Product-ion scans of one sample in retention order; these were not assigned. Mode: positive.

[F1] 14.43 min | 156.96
133.98|1000
134.98|923
142.99|889
124.97|727
106.99|667
127.97|573
97.96|556
134.03|556
117.96|521
106.97|513
116.98|487
134.47|470
95.05|444
154.95|444
143.48|427
101.41|419
115.97|419
136.97|419
120.39|410
125.00|402
101.19|385
120.94|385
97.99|376
157.09|367
143.98|359
152.95|359
124.92|350
73.08|325

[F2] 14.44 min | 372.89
372.90|1000
354.89|989
336.88|378
355.88|378
318.87|362
212.95|341
315.21|341
230.92|324
336.09|308
268.40|303
356.89|292
258.91|286
294.08|286
180.95|281
291.17|281
361.87|276
311.38|270
270.92|265
347.87|254
181.64|243
288.89|238
218.82|232
326.36|222
162.94|216
198.95|216
240.46|211
300.84|211
65.00|200

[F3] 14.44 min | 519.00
507.50|1000
498.49|614
507.98|411
448.84|380
388.87|361
507.55|354
294.91|335
498.54|335
480.45|329
489.60|316
346.54|304
379.46|304
438.86|304
497.16|297
500.99|297
519.00|291
232.93|285
503.84|285
507.64|285
515.25|272
443.86|266
484.57|266
460.28|260
510.12|260
407.93|253
505.68|253
399.35|247
498.84|247

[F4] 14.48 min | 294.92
230.93|1000
234.96|967
276.91|780
202.95|725
265.93|703
268.41|637
255.92|593
226.16|583
240.43|561
262.90|561
240.09|527
246.04|527
135.04|517
144.60|517
258.91|517
216.95|505
140.92|494
243.91|494
198.93|483
198.99|483
214.92|483
252.97|472
254.92|472
272.42|472
251.90|461
196.92|450
207.17|439
260.92|439

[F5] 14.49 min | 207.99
184.96|1000
177.62|920
175.96|713
177.51|427
167.05|420
175.02|420
135.91|400
173.96|387
192.96|373
133.98|360
179.93|360
195.46|340
125.98|333
175.07|327
105.06|320
161.96|320
166.11|307
174.98|300
132.99|293
138.96|293
165.47|293
119.96|287
120.96|287
206.06|280
52.31|273
158.97|260
201.94|260
182.99|253

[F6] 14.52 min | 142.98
133.98|1000
142.99|380
124.97|328
97.96|315
134.03|198
45.57|192
134.98|182
115.96|179
125.48|179
120.03|172
48.94|169
88.95|169
106.96|162
107.46|159
133.02|159
113.96|156
121.97|146
134.94|133
103.95|127
107.96|110
141.10|107
128.04|94
133.90|88
143.21|75
134.25|68
134.32|65
134.05|58
141.11|58

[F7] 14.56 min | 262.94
244.94|1000
261.13|689
226.93|638
216.94|629
261.42|552
130.06|535
172.97|535
184.94|509
221.44|500
244.90|448
227.94|440
262.95|440
223.92|431
229.16|431
182.98|414
166.97|388
223.11|388
253.92|379
199.93|371
165.16|362
166.99|362
169.09|362
183.92|354
229.96|354
211.46|345
234.95|345
255.03|345
127.97|336

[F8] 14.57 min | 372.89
354.88|1000
356.88|726
306.99|416
339.62|416
346.38|416
325.56|408
309.91|401
240.43|394
116.05|387
314.84|387
354.99|380
369.88|373
285.92|366
297.87|366
302.86|366
304.05|366
316.88|366
336.21|366
347.86|366
200.94|359
241.64|359
269.93|359
324.57|359
360.89|359
142.95|352
163.61|345
318.92|345
198.95|338

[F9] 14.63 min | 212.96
133.98|1000
124.97|399
142.98|399
134.98|279
115.97|275
116.47|234
125.99|202
134.48|178
194.95|171
212.92|169
155.03|140
123.86|124
173.45|124
212.99|122
106.97|120
120.95|118
136.47|118
143.98|118
152.00|118
194.45|118
144.98|114
190.46|110
178.04|109
186.96|109
163.96|107
170.23|107
200.95|107
125.47|103

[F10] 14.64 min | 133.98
124.97|1000
133.98|987
88.96|430
98.46|391
115.97|384
56.57|371
97.96|364
120.53|358
106.96|351
116.93|338
134.25|331
122.09|311
103.02|238
125.97|232
132.08|212
121.08|185
124.10|132
46.79|126
46.66|119
63.64|119
86.59|79
126.76|73

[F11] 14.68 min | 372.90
354.88|1000
336.87|884
338.87|471
372.89|448
319.84|419
356.89|384
340.87|326
344.89|326
308.93|279
316.35|279
311.88|273
109.05|267
308.89|267
342.39|267
318.88|262
276.93|256
315.37|256
338.90|256
339.39|244
355.88|244
312.86|238
339.36|238
198.95|233
299.92|221
317.17|221
319.20|221
203.74|215
332.56|215

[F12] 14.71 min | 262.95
244.94|1000
261.13|528
198.93|382
216.94|348
134.98|322
223.61|275
106.96|253
233.90|253
222.94|249
243.90|245
252.96|245
164.98|240
188.62|240
194.95|240
252.92|240
176.56|236
164.47|223
202.13|223
76.20|219
182.99|219
200.93|219
189.57|215
235.94|215
248.17|215
251.90|215
204.92|210
218.94|210
104.76|206

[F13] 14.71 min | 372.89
354.89|1000
372.90|690
355.88|542
356.88|516
340.92|406
140.93|394
313.97|394
256.49|387
226.86|381
323.07|381
248.95|368
354.93|368
362.37|368
232.92|361
318.85|361
336.88|342
290.24|329
366.84|316
133.09|310
296.87|303
314.86|303
347.88|297
212.92|290
327.88|284
350.84|284
337.88|277
337.00|264
288.90|258

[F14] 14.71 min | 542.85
507.49|1000
464.86|922
498.49|911
448.86|755
500.79|733
503.09|700
511.71|689
480.50|656
445.93|645
482.88|645
509.99|589
196.13|578
531.78|578
520.01|567
165.58|556
447.88|556
466.91|556
499.48|544
508.00|544
367.10|533
372.87|533
489.48|533
498.98|533
386.90|522
462.85|522
519.01|522
447.94|511
369.29|500

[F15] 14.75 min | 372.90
354.88|1000
372.89|409
336.87|400
346.87|293
352.87|279
356.89|274
321.89|256
323.47|256
347.90|256
337.87|246
319.98|233
348.30|233
366.86|228
242.94|219
355.91|219
233.40|214
299.85|214
333.89|209
131.06|205
354.85|195
277.86|191
362.88|186
248.94|181
264.08|181
318.86|181
353.64|181
355.88|181
133.08|177

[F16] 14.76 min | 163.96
133.98|1000
142.99|468
115.97|442
124.97|323
109.46|190
143.99|184
98.96|173
106.96|173
124.07|170
132.55|167
143.02|167
127.94|156
135.98|156
107.96|153
134.48|145
134.98|145
145.94|145
135.09|139
99.97|136
139.50|130
154.96|130
116.96|127
162.10|127
112.97|125
120.97|119
116.93|116
123.99|116
63.01|105

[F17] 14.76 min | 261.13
244.94|1000
133.98|537
252.96|432
219.43|401
226.92|383
230.93|364
242.92|346
158.10|340
118.95|333
174.96|321
234.95|321
151.02|315
162.93|315
184.98|315
200.03|315
125.00|309
138.96|302
162.95|302
242.97|296
180.92|290
200.92|284
114.71|278
142.98|271
225.58|271
261.13|265
219.03|259
218.95|253
236.94|253

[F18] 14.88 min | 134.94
106.96|1000
124.97|743
115.97|646
116.98|540
125.47|540
117.07|460
124.05|460
97.96|442
134.98|442
122.02|416
134.94|371
116.93|310
77.82|195
125.98|168
45.42|106
75.15|88
126.97|80
126.49|53

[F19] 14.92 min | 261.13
261.13|1000
234.95|212
244.94|198
133.97|162
200.92|115
226.92|107
222.90|104
186.92|97
216.94|94
178.43|91
261.18|91
261.41|91
172.97|90
181.93|88
125.97|86
144.46|86
134.98|85
242.92|85
214.11|83
199.43|82
233.10|82
217.93|80
218.00|79
229.91|79
191.07|77
226.07|77
141.88|76
234.92|76

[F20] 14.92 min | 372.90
354.88|1000
372.90|853
336.88|711
318.89|449
336.46|423
356.88|417
284.88|372
276.40|365
237.62|327
320.86|327
224.52|321
243.87|321
288.91|321
223.85|308
291.92|308
88.65|301
312.88|301
294.84|289
356.37|289
276.91|282
343.04|282
300.40|276
347.96|276
372.93|276
252.08|269
318.86|269
319.85|256
346.87|256

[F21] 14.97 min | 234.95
234.95|1000
216.94|780
198.93|466
218.94|424
200.95|393
168.96|345
221.93|335
180.95|319
230.94|319
167.92|314
217.91|314
155.94|309
210.93|304
230.46|298
155.47|293
191.94|288
124.98|283
193.95|278
199.95|272
223.00|272
201.46|267
231.94|267
212.09|262
213.93|257
134.97|251
173.93|251
212.45|251
47.42|246

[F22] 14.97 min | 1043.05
943.99|1000
122.06|332
894.95|322
908.66|249
945.17|244
880.59|205
398.27|195
895.99|190
900.02|185
919.61|176
945.01|171
945.26|171
943.55|166
946.03|166
839.80|156
814.56|151
964.89|146
924.59|137
954.09|137
813.09|112
756.69|98
172.47|88
948.11|88
949.93|83
912.88|78
944.07|73
944.50|73
945.88|73

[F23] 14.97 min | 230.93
230.93|1000
192.94|444
228.05|428
186.11|413
147.16|405
203.92|397
154.06|381
231.11|373
175.12|357
222.06|357
150.21|349
194.83|333
224.94|333
152.95|325
171.96|325
179.93|325
214.92|325
145.41|317
212.92|317
212.96|317
200.95|310
169.94|302
190.96|302
209.95|286
217.43|286
201.44|278
204.02|262
153.09|254

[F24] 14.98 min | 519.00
507.50|1000
498.49|657
442.48|567
489.49|545
516.52|470
449.34|455
107.97|396
421.36|373
428.85|373
450.84|373
480.47|373
386.91|351
439.79|351
498.57|351
499.84|343
483.78|336
519.00|336
397.82|321
499.01|321
509.99|321
363.08|313
342.83|299
375.39|299
475.79|299
396.83|291
357.34|284
493.86|284
507.64|284

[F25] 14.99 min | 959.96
959.98|1000
960.07|399
958.00|310
495.32|292
844.07|232
777.17|226
726.34|220
895.65|214
674.73|208
869.13|202
918.09|202
924.76|202
777.67|131
894.60|125
943.32|48

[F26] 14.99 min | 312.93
294.92|1000
276.91|599
312.93|453
295.93|360
269.92|292
278.91|288
265.86|255
285.90|240
233.20|236
274.40|221
291.39|217
224.90|214
270.43|206
182.73|202
152.96|191
243.95|191
251.92|187
176.46|183
270.92|183
261.90|180
70.84|176
279.91|176
258.90|172
280.39|172
280.92|172
287.93|172
296.90|172
291.90|169

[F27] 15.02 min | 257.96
172.97|1000
234.95|854
232.92|664
208.98|636
196.94|609
211.41|573
169.05|545
252.95|527
198.93|518
157.74|500
133.98|491
222.46|482
167.13|464
180.95|464
91.49|455
163.60|455
194.95|455
244.93|455
54.71|436
214.82|427
240.11|427
238.56|418
207.35|409
104.13|400
124.98|400
256.30|400
77.52|391
186.92|391

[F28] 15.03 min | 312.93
294.92|1000
312.93|876
276.91|820
296.91|388
273.89|376
126.98|360
262.95|360
294.96|337
300.38|332
263.42|326
270.92|326
299.91|326
269.92|320
233.89|315
276.87|315
290.90|315
301.98|309
300.91|303
301.89|287
258.89|281
273.60|281
311.03|281
277.91|275
260.91|270
262.89|270
265.38|270
253.17|264
288.92|264

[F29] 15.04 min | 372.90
354.89|1000
372.89|458
329.98|320
50.98|315
300.44|296
351.58|291
344.01|286
354.94|286
363.09|281
316.23|276
336.88|271
299.85|266
271.34|256
336.86|256
335.86|251
198.95|246
336.94|246
340.50|246
329.42|236
358.87|236
327.89|232
335.38|232
361.16|232
212.93|227
294.35|227
257.08|222
314.37|217
347.95|217

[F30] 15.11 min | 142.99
115.97|1000
142.98|975
124.97|796
106.96|568
120.53|333
134.49|327
107.03|315
124.03|315
103.02|302
138.96|302
120.94|296
121.50|284
134.95|284
47.83|271
102.50|259
125.03|259
103.96|247
133.98|235
131.96|228
140.96|216
133.00|185
135.94|185
101.09|167
134.35|148
65.26|142
134.60|142
134.72|142
125.49|123

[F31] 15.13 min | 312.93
294.92|1000
276.91|835
258.90|547
312.93|490
215.96|472
295.92|344
310.91|316
300.89|307
99.27|302
256.92|297
279.17|288
278.91|278
290.89|274
82.44|269
277.93|264
295.90|264
264.45|260
269.92|260
304.90|255
198.96|250
298.93|250
261.94|245
278.43|245
220.91|241
232.96|241
251.90|241
312.96|241
190.54|236

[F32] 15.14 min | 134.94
124.98|1000
106.97|518
77.28|454
134.94|425
116.47|404
112.10|362
134.98|362
134.99|347
115.97|340
50.57|326
97.96|312
107.46|277
126.53|241
112.02|234
135.21|92
94.30|71
118.56|35

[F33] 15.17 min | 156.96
133.98|1000
142.99|661
124.97|403
143.49|308
154.96|308
137.97|299
89.45|290
134.48|271
116.97|262
146.98|258
115.94|249
97.96|244
134.94|244
111.97|235
116.93|231
106.96|222
70.85|217
115.97|217
110.01|208
125.48|208
147.48|208
106.99|195
157.02|177
156.95|172
107.94|167
120.95|167
154.90|167
49.95|163

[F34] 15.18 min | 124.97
124.86|1000
124.97|964
106.97|804

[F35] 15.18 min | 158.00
133.98|1000
142.98|471
124.98|431
115.97|317
97.96|260
116.98|236
125.47|226
134.48|150
106.97|141
143.99|133
65.68|129
106.99|129
134.98|129
154.01|124
117.00|121
128.41|121
138.98|114
146.49|114
139.05|112
146.97|112
132.02|109
145.97|107
144.48|105
119.03|102
145.48|102
117.98|100
140.97|100
116.07|95

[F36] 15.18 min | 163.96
133.98|1000
142.98|502
155.96|388
106.96|295
125.47|256
78.70|235
76.07|221
143.97|217
150.97|217
134.47|214
136.94|214
115.97|206
145.49|206
148.56|199
97.00|189
143.54|185
124.97|178
163.97|178
51.86|174
84.98|167
97.95|167
97.98|164
116.47|164
116.97|160
117.06|160
154.96|157
162.11|149
123.00|146

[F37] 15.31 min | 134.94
106.97|1000
115.97|936
124.97|919
116.93|763
134.94|737
107.46|527
122.53|500
124.91|491
125.00|473
72.83|436
118.49|427
97.96|418
91.54|346
134.99|346
131.52|273
88.95|255
134.86|245
135.06|200
119.84|164
88.98|73

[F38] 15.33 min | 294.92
198.93|1000
267.93|661
272.92|587
206.94|560
269.93|560
212.92|542
282.22|514
277.01|495
261.88|486
171.97|468
232.93|468
252.90|459
257.98|459
273.48|459
158.94|449
264.03|440
274.92|422
254.92|413
294.90|413
104.06|404
172.91|404
268.40|404
180.67|395
216.60|395
294.63|385
101.03|376
149.12|376
190.91|367

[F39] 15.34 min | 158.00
133.98|1000
142.99|809
134.48|431
124.97|317
125.48|267
134.99|267
106.99|263
106.96|237
125.98|237
127.98|233
61.11|221
85.39|221
88.95|218
128.03|214
139.56|210
90.84|202
97.96|202
153.99|202
150.06|198
154.51|198
158.09|198
116.47|195
137.70|195
149.01|195
158.16|195
145.02|187
135.57|183
143.98|183

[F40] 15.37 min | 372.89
180.94|1000
354.88|939
372.90|837
355.88|775
327.18|765
336.89|745
168.59|643
318.87|612
154.03|571
312.87|571
317.87|561
350.39|531
205.99|521
280.39|510
235.75|469
353.21|469
129.05|459
292.91|459
244.93|449
253.13|449
314.37|449
318.84|449
351.87|428
251.61|418
293.42|418
338.87|418
183.90|408
355.91|388

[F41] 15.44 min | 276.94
234.95|1000
216.94|799
198.93|668
198.96|620
134.94|511
180.94|462
252.96|408
152.96|353
254.05|326
173.95|310
203.94|304
235.91|304
257.96|288
136.94|283
230.90|277
255.95|277
151.25|272
206.89|272
259.91|272
116.94|266
178.99|266
243.41|266
184.53|261
253.15|255
255.91|255
243.93|250
218.94|239
176.94|234

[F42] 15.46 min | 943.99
943.98|1000
786.68|388
412.17|358
840.68|351
197.04|343
944.09|336
530.53|261
944.15|246
551.69|231
864.63|231
507.25|209
892.56|209
898.90|209
943.88|164
889.68|149
868.12|90
688.24|75
899.35|60
944.24|60

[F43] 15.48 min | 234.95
234.95|1000
221.93|312
168.92|309
198.93|293
216.94|260
149.95|187
197.04|187
129.07|183
129.04|180
233.08|174
106.47|171
187.95|171
191.94|171
201.44|171
212.98|171
213.92|171
222.46|171
104.96|165
221.48|165
218.95|159
204.90|156
209.95|156
85.78|150
152.99|147
131.02|144
173.93|144
203.94|141
208.96|141

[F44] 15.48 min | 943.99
944.00|1000
791.26|463
944.18|419
733.69|353
279.08|338
768.67|338
479.08|287
812.69|287
944.08|279
353.22|272
864.63|191
749.64|154
944.29|140
824.68|132
934.32|132
264.49|37

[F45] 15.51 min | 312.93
276.91|1000
294.92|880
312.93|620
258.90|562
286.91|443
273.88|406
170.93|370
216.94|365
276.96|359
251.90|344
290.90|339
252.44|318
270.93|312
295.92|297
265.52|292
178.97|286
192.91|276
262.43|271
224.94|266
257.24|266
303.90|266
281.44|260
251.96|250
264.90|250
277.43|250
274.43|245
297.41|245
267.91|234

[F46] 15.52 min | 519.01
498.49|1000
507.49|510
507.51|422
480.49|277
508.02|229
472.27|225
480.97|221
310.16|209
480.83|209
510.00|209
246.46|201
375.86|193
507.23|193
450.90|185
404.89|181
475.83|181
177.15|177
235.47|173
342.23|165
474.79|157
486.74|153
510.51|149
438.83|145
454.84|145
507.56|145
268.41|133
413.27|129
484.79|129

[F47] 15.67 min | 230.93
214.95|1000
191.94|710
205.93|690
200.95|670
206.97|660
204.01|650
191.05|630
184.94|600
196.01|600
166.95|580
173.93|580
176.49|580
133.98|550
206.15|550
192.94|540
115.03|510
182.65|510
186.93|510
201.94|510
211.60|510
220.94|510
189.95|500
212.92|490
134.50|480
218.92|480
229.13|480
201.45|470
230.93|460

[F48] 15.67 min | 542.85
507.50|1000
498.49|816
480.49|810
446.86|588
508.01|570
422.83|424
469.84|367
509.50|361
448.87|354
467.64|348
417.83|335
498.54|335
428.85|316
514.56|316
489.48|310
301.89|291
438.85|291
465.88|291
530.53|291
386.87|285
485.76|285
515.78|285
518.99|285
464.87|272
395.31|266
429.72|266
448.83|266
445.13|260

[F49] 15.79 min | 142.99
124.98|1000
142.98|1000
106.96|584
133.98|563
115.97|444
123.03|444
120.52|423
134.94|387
133.96|373
120.03|366
120.94|366
124.74|366
97.96|359
125.99|359
134.98|352
106.52|324
110.97|317
121.97|317
108.53|310
115.81|289
116.93|289
126.97|289
140.97|289
131.96|282
139.01|275
97.97|253
138.95|246
103.95|190

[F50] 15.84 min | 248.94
200.94|1000
193.01|695
238.13|695
199.93|642
134.99|621
205.91|621
188.94|589
164.98|568
152.97|558
241.45|547
188.01|537
214.91|537
223.95|526
161.01|516
138.86|505
196.96|505
233.95|505
211.96|495
224.12|484
130.08|474
239.42|463
247.16|463
130.97|453
203.95|453
191.43|442
236.95|442
234.94|432
177.91|421

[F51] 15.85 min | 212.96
133.98|1000
124.97|571
163.96|459
115.97|416
142.98|391
97.96|382
106.96|369
203.46|335
212.96|331
172.96|305
116.47|283
143.49|279
150.00|275
200.95|271
157.94|266
191.94|266
134.06|262
134.48|253
135.98|249
169.96|240
83.89|232
173.96|223
188.97|223
189.13|219
134.97|215
212.91|215
213.03|215
125.98|210

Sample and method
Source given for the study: mouse
MS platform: maXis
Data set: Autism MIA mouse model 20140808
Keywords: proteomics
